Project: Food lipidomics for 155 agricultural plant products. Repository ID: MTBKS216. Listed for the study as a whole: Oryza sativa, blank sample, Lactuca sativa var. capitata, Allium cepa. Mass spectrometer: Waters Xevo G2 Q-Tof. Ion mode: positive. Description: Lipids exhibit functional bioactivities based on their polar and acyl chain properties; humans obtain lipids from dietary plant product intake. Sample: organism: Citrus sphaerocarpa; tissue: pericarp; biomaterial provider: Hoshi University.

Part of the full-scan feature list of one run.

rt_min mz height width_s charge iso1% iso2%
11.27 129.102 4.3e2 5 - - -
11.28 129.104 3.9e2 3 - - -
11.29 1591.455 8.9e2 8 - - -
11.29 139.126 4.0e2 1 - - -
11.29 169.133 1.3e3 10 - - -
11.29 1500.395 8.4e2 4 - - -
11.29 1590.504 4.0e2 3 - - -
11.30 1589.393 5.4e2 2 - - -
11.30 1500.424 6.1e2 4 - - -
11.30 149.021 8.8e2 2 - - -
11.30 188.956 4.6e2 2 - - -
11.30 114.092 4.1e2 9 - - -
11.31 149.024 7.8e2 9 - - -
11.31 155.116 3.9e2 2 - - -
11.32 147.930 1.1e3 1 - - -
11.32 149.922 3.2e2 2 - - -
11.32 183.148 5.8e2 1 - - -
11.33 450.353 4.7e2 3 - - -
11.34 151.123 5.3e2 4 - - -
11.34 871.578 4.1e2 6 - - -
11.35 1500.405 7.6e2 7 1 93 -
11.35 183.152 5.5e2 3 - - -
11.36 427.380 4.0e2 8 - - -
11.36 167.033 3.5e2 2 - - -
11.37 188.958 5.8e2 2 - - -
11.38 147.932 1.0e3 8 - - -
11.38 125.106 5.9e2 4 - - -
11.38 199.173 5.1e2 1 - - -
11.38 251.187 3.5e2 2 - - -
11.39 170.129 1.2e3 15 - - -
11.39 207.166 6.5e2 1 - - -
11.39 111.091 6.1e2 2 - - -
11.41 1094.296 3.1e2 2 - - -
11.41 171.151 4.9e2 2 - - -
11.41 139.121 3.1e2 3 - - -
11.42 188.958 1.1e3 2 - - -
11.42 1541.440 4.0e2 3 - - -
11.42 125.110 6.1e2 2 - - -
11.42 392.291 4.1e2 4 - - -
11.42 139.124 3.4e2 8 - - -
11.42 129.105 3.1e2 2 - - -
11.42 111.094 6.3e2 3 - - -
11.43 183.148 5.2e2 2 - - -
11.43 427.384 4.3e2 3 - - -
11.43 1590.496 3.9e2 4 - - -
11.44 391.285 9.8e2 3 - - -
11.44 1499.399 7.9e2 3 - - -
11.44 207.152 3.2e2 3 - - -
11.44 1198.142 3.1e2 1 - - -
11.45 190.958 5.9e2 4 - - -
11.45 1286.021 4.4e2 1 - - -
11.45 1197.123 6.5e2 3 - - -
11.45 151.123 6.1e2 7 - - -
11.45 1287.008 5.4e2 4 - - -
11.46 1284.009 4.7e2 2 1 99 -
11.46 1500.395 9.0e2 4 1 63 -
11.46 1285.984 7.9e2 3 - - -
11.46 1591.436 5.4e2 2 - - -
11.46 301.218 3.7e2 4 - - -
11.46 183.144 3.3e2 3 - - -
11.47 1590.458 8.2e2 5 - - -
11.48 188.959 8.4e2 10 - - -
11.48 392.278 3.4e2 4 - - -
11.48 871.573 3.0e2 2 - - -
11.48 129.102 4.7e2 4 - - -
11.49 1499.396 9.3e2 2 - - -
11.49 1589.460 8.4e2 4 - - -
11.49 111.094 8.1e2 3 - - -
11.49 190.961 5.3e2 2 - - -
11.49 125.107 4.9e2 2 - - -
11.50 171.128 3.2e2 2 - - -
11.51 391.282 1.2e3 2 - - -
11.51 1589.429 9.6e2 5 - - -
11.52 1500.405 7.8e2 3 1 78 35
11.52 128.106 7.6e2 3 - - -
11.52 1541.455 3.3e2 1 - - -
11.53 128.108 4.8e2 5 - - -
11.53 758.568 4.3e2 1 - - -
11.53 125.104 3.8e2 3 - - -
11.53 188.955 7.2e2 3 - - -
11.54 427.375 4.6e2 3 - - -
11.54 183.153 3.8e2 2 - - -
11.54 190.959 6.0e2 11 - - -
11.54 1500.451 5.0e2 2 - - -
11.55 954.921 7.0e2 2 - - -
11.55 149.928 8.2e2 2 - - -
11.56 155.120 4.0e2 2 - - -
11.56 155.117 3.6e2 8 - - -
11.57 1590.471 6.5e2 2 - - -
11.57 392.287 5.0e2 3 - - -
11.57 1286.003 3.6e2 3 - - -
11.57 139.122 3.4e2 2 - - -
11.57 1501.356 5.7e2 1 - - -
11.58 170.127 1.1e3 5 - - -
11.58 149.930 9.3e2 8 - - -
11.58 147.932 8.4e2 6 - - -
11.59 171.151 3.5e2 3 - - -
11.60 169.131 8.7e2 2 - - -
11.60 151.119 4.8e2 2 - - -
11.60 183.149 3.5e2 4 - - -
11.60 1502.410 4.8e2 3 - - -
11.60 129.104 4.2e2 4 - - -
11.61 1541.467 4.6e2 3 - - -
11.61 427.378 4.5e2 2 - - -
11.62 1591.462 5.7e2 2 - - -
11.62 872.572 4.9e2 2 - - -
11.63 188.958 9.3e2 4 - - -
11.63 125.111 3.8e2 4 - - -
11.63 301.209 3.3e2 2 - - -
11.64 156.137 5.1e2 2 - - -
11.64 427.375 4.5e2 4 - - -
11.64 183.153 4.0e2 3 - - -
11.65 207.161 3.6e2 3 - - -
11.65 279.160 4.1e2 2 - - -
11.66 392.285 4.6e2 3 - - -
11.67 118.086 4.1e2 2 - - -
11.67 183.145 3.3e2 3 - - -
11.67 1590.434 4.1e2 3 - - -
11.67 139.119 3.1e2 3 - - -
11.68 155.109 4.3e2 2 - - -
11.68 279.155 3.7e2 2 - - -
11.68 139.124 5.2e2 5 - - -
11.69 169.134 1.2e3 6 - - -
11.69 111.090 5.3e2 6 - - -
11.70 170.129 1.2e3 9 - - -
11.70 871.575 3.3e2 4 1 34 -
11.70 156.142 3.2e2 4 - - -
11.71 129.102 4.6e2 4 - - -
11.71 128.110 4.4e2 2 - - -
11.71 171.150 3.9e2 5 - - -
11.72 391.283 1.4e3 12 - - -
11.72 1541.411 4.5e2 2 - - -
11.73 111.093 1.2e3 2 - - -
11.73 188.957 7.0e2 4 - - -
11.73 1590.475 4.2e2 2 - - -
11.74 125.107 5.7e2 6 - - -
11.74 128.107 4.9e2 4 - - -
11.74 1204.320 3.9e2 4 - - -
11.74 149.018 5.0e2 3 - - -
11.74 183.153 3.5e2 4 - - -
11.75 1499.398 8.7e2 6 1 139 78
11.75 1541.453 3.4e2 2 - - -
11.75 217.104 3.3e2 2 - - -
11.75 1589.445 6.5e2 2 - - -
11.76 207.157 3.6e2 3 - - -
11.76 149.928 5.6e2 2 - - -
11.76 190.961 5.1e2 2 - - -
11.76 151.123 5.0e2 7 - - -
11.77 391.282 1.3e3 4 - - -
11.77 392.280 3.8e2 4 - - -
11.77 338.345 3.6e2 3 - - -
11.77 207.164 3.3e2 4 - - -
11.78 156.136 3.6e2 3 - - -
11.78 427.369 4.7e2 2 - - -
11.79 129.100 4.5e2 2 - - -
11.80 1500.395 7.8e2 2 1 56 -
11.80 190.955 6.4e2 3 - - -
11.81 147.932 1.1e3 6 - - -
11.81 199.170 3.9e2 2 - - -
11.81 142.125 3.3e2 5 - - -
11.82 1387.266 3.4e2 2 - - -
11.82 170.132 1.1e3 2 - - -
11.82 183.145 6.0e2 3 - - -
11.83 188.956 6.9e2 2 - - -
11.83 690.500 6.5e2 1 - - -
11.83 338.340 5.0e2 3 - - -
11.84 167.038 3.3e2 2 - - -
11.85 188.959 6.1e2 5 - - -
11.85 301.213 4.1e2 3 - - -
11.86 149.932 8.8e2 6 - - -
11.86 169.138 1.2e3 2 - - -
11.86 1500.406 7.2e2 4 - - -
11.87 190.958 6.7e2 10 - - -
11.87 171.148 5.8e2 5 - - -
11.87 392.280 5.5e2 1 - - -
11.87 690.501 3.7e2 3 - - -
11.87 968.938 3.4e2 3 - - -
11.88 183.150 4.1e2 8 - - -
11.89 969.923 3.9e2 1 - - -
11.89 1501.394 3.2e2 6 - - -
11.89 170.157 3.2e2 2 - - -
11.89 279.163 3.2e2 3 - - -
11.91 301.217 3.9e2 2 - - -
11.92 1500.416 9.4e2 3 - - -
11.92 139.126 3.2e2 2 - - -
11.92 139.122 3.8e2 6 - - -
11.92 1388.289 3.0e2 2 - - -
11.93 167.033 4.3e2 4 - - -
11.93 338.332 3.8e2 3 - - -
11.93 142.122 3.7e2 3 - - -
11.94 427.378 4.4e2 5 - - -
11.94 155.119 3.5e2 7 - - -
11.94 1501.456 5.0e2 3 - - -
11.95 1502.397 3.6e2 1 - - -
11.95 125.108 4.8e2 2 - - -
11.96 156.114 4.4e2 1 - - -
11.96 128.105 3.3e2 3 - - -
11.97 1500.397 6.0e2 3 - - -
11.97 111.095 4.6e2 3 - - -
11.97 199.169 4.2e2 2 - - -
